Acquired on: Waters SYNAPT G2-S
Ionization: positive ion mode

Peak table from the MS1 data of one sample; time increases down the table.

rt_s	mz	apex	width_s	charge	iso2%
793	1170.145	5.2e3	5	-	-
793	1166.268	5.0e3	6	-	-
793	1036.681	4.9e3	5	2	-
793	1170.457	4.9e3	5	-	-
793	1101.543	4.8e3	6	-	-
793	1170.333	4.7e3	7	-	-
793	1170.580	4.6e3	5	-	-
793	985.489	4.3e3	5	-	-
793	1100.428	4.3e3	7	-	-
793	982.278	4.2e3	6	-	-
793	1170.392	4.0e3	6	-	-
793	1039.516	3.9e3	7	-	-
793	1169.267	3.9e3	5	-	-
793	1166.395	3.8e3	6	-	-
793	1036.569	3.7e3	7	3	-
793	982.332	3.7e3	6	-	-
793	1170.021	3.4e3	6	2	-
793	1169.458	3.3e3	6	-	-
793	933.164	2.7e3	6	-	-
793	933.362	2.1e3	8	-	-
794	982.227	7.8e3	6	-	-
794	936.309	7.4e3	6	-	-
794	1036.626	7.3e3	7	-	-
794	1166.327	4.4e3	5	-	-
794	984.750	4.3e3	5	-	-
794	1100.906	1.9e3	7	-	-
794	104.009	1.2e3	23	-	-
795	985.442	7.2e3	3	-	-
795	982.117	5.8e3	4	-	-
797	1169.203	7.6e3	3	-	-
799	206.917	7.2e2	21	-	-
800	160.964	8.5e2	16	-	-
800	201.888	5.6e2	3	-	-
801	159.957	1.8e3	28	-	-
801	262.858	5.9e2	11	-	-
801	247.933	5.8e2	11	-	-
801	116.951	4.7e2	24	-	-
801	258.886	3.9e2	5	-	-
802	137.987	2.7e3	32	-	-
802	110.009	4.6e2	4	-	-
802	322.890	4.2e2	13	-	-
803	142.966	7.8e2	7	-	-
803	158.961	5.9e2	34	-	-
803	276.885	5.6e2	9	-	-
804	146.031	5.4e2	7	-	-
805	172.977	5.3e2	12	-	-
806	209.939	5.4e2	19	-	-
806	247.930	5.1e2	22	-	-
806	237.935	4.5e2	30	-	-
806	165.037	4.4e2	23	-	-
806	105.004	3.9e2	27	-	-
808	195.912	1.1e3	20	-	-
810	126.972	7.7e2	18	-	-
811	130.967	4.9e2	30	-	-
811	190.933	4.3e2	17	-	-
815	233.904	7.0e2	28	-	-
816	144.035	1.2e3	55	-	-
820	120.024	5.1e2	22	-	-
821	247.933	4.3e2	14	-	-
821	241.018	3.9e2	25	-	-
822	143.040	5.9e2	18	-	-
824	354.870	4.1e2	8	-	-
840	226.925	4.0e2	25	-	-
840	254.919	3.9e2	12	-	-
845	146.031	4.1e2	5	-	-
851	143.040	4.8e2	7	-	-
851	318.932	4.0e2	8	-	-
855	224.956	3.8e2	13	-	-
856	254.933	4.0e2	17	-	-
857	160.964	4.5e2	6	-	-
857	196.960	4.1e2	13	-	-
857	156.974	3.9e2	33	-	-
859	254.920	4.4e2	19	-	-
861	160.962	5.5e2	14	-	-
864	146.030	4.1e2	7	-	-
864	334.907	3.9e2	8	-	-
867	177.008	3.9e2	30	-	-
868	143.040	4.9e2	43	-	-
868	226.926	4.7e2	19	-	-
877	244.936	3.9e2	14	-	-
